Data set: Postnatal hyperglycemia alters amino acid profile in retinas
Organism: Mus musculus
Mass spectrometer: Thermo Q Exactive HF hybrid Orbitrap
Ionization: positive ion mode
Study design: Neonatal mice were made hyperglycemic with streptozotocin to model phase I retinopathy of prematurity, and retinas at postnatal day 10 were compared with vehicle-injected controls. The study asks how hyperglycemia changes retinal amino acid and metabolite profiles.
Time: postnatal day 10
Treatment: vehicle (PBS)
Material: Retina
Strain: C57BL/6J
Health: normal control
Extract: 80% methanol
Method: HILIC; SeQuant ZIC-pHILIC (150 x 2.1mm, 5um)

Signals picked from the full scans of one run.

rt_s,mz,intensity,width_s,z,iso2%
246,130.9666,9.0e4,40,-,-
246,222.0792,6.6e4,55,-,-
249,178.0289,9.7e4,30,-,-
249,298.0027,6.0e4,14,-,-
250,142.0975,1.4e5,26,-,-
250,144.0655,1.3e5,48,-,-
250,402.0704,4.9e4,26,-,-
250,127.0868,4.6e4,25,-,-
251,300.0922,3.1e5,27,1,-
251,172.1078,2.4e5,10,-,-
251,260.1853,1.7e5,64,-,-
251,111.0557,6.0e4,71,-,-
251,282.1097,5.2e4,31,-,-
251,300.1031,4.9e4,5,-,-
251,182.1286,4.4e4,26,-,-
253,114.0553,7.4e4,19,-,-
253,89.0562,5.1e4,16,-,-
254,193.0721,5.4e4,43,-,-
255,327.0078,4.3e4,74,-,-
255,275.1056,3.7e4,19,-,-
256,127.0502,1.9e5,34,-,-
256,118.0866,1.8e5,25,-,-
256,72.0451,1.4e5,17,-,-
256,79.0418,9.2e4,5,-,-
256,509.1846,5.9e4,30,-,-
256,329.0047,4.5e4,47,-,-
258,113.0713,9.4e4,25,-,-
258,277.1179,6.2e4,33,-,-
258,237.0723,4.2e4,30,-,-
258,104.1074,3.9e4,59,-,-
259,256.0633,8.9e4,29,-,-
259,89.0865,5.4e4,15,-,-
261,204.0686,6.8e4,35,-,-
262,287.0611,1.4e5,26,-,-
262,265.0791,1.2e5,23,-,-
262,202.1183,9.6e4,18,-,-
262,78.0340,6.9e4,18,-,-
262,214.0505,5.7e4,20,-,-
263,194.0810,2.4e5,40,-,-
263,122.6810,1.2e5,17,-,-
263,123.4312,1.1e5,17,-,-
263,154.0860,1.1e5,23,-,-
263,211.1186,7.6e4,26,-,-
263,225.9476,6.2e4,19,-,-
263,226.1917,5.9e4,21,-,-
263,628.3105,5.5e4,21,-,-
263,476.1673,5.0e4,18,-,-
263,279.2480,4.9e4,23,-,-
263,186.9347,4.7e4,22,-,-
263,81.0177,4.4e4,11,-,-
263,106.0291,4.1e4,16,-,-
265,79.0419,2.4e5,8,-,-
265,353.4295,5.4e4,18,-,-
265,405.1994,5.0e4,21,-,-
265,157.0776,4.5e4,19,-,-
265,186.9365,4.2e4,25,-,-
265,69.8123,3.9e4,18,-,-
266,222.7889,1.2e5,18,-,-
266,461.6215,7.2e4,15,-,-
266,628.3207,6.7e4,23,-,-
266,353.4247,5.9e4,22,-,-
266,284.3308,5.6e4,49,-,-
266,100.5301,4.7e4,17,-,-
266,160.1077,4.7e4,21,-,-
267,122.6788,1.6e5,18,-,-
267,123.4336,1.5e5,13,-,-
267,243.0550,7.5e4,18,-,-
267,100.5293,4.9e4,10,-,-
268,123.1304,2.0e5,12,-,-
268,123.0897,1.0e5,17,-,-
268,120.0640,8.9e4,17,-,-
268,123.0206,8.4e4,17,-,-
268,226.0032,7.8e4,16,-,-
268,122.0473,7.6e4,14,-,-
268,904.7738,6.3e4,21,-,-
268,226.1938,5.4e4,20,-,-
268,88.3567,3.7e4,17,-,-
268,227.0458,3.7e4,33,-,-
270,122.9643,8.9e4,14,-,-
270,305.2148,7.4e4,17,-,-
270,261.1206,7.0e4,76,-,-
270,236.1126,6.1e4,40,-,-
270,279.2511,5.8e4,22,-,-
270,174.0581,4.7e4,13,-,-
270,461.6138,3.9e4,15,-,-
271,123.0062,4.1e5,9,-,-
271,122.9802,3.5e5,4,-,-
271,124.0338,2.9e5,18,-,-
271,122.9565,2.2e5,22,-,-
271,122.9820,2.0e5,18,-,-
271,123.1053,1.5e5,8,-,-
271,243.0973,6.1e4,33,-,-
271,115.4051,3.9e4,9,-,-
272,122.9811,4.4e5,17,-,-
272,96.0449,3.6e5,22,-,-
272,154.0496,2.6e5,21,-,-
272,124.0842,2.3e5,16,-,-
272,79.0419,2.1e5,9,-,-
272,177.0656,2.0e5,18,-,-
272,108.0447,3.7e4,8,-,-
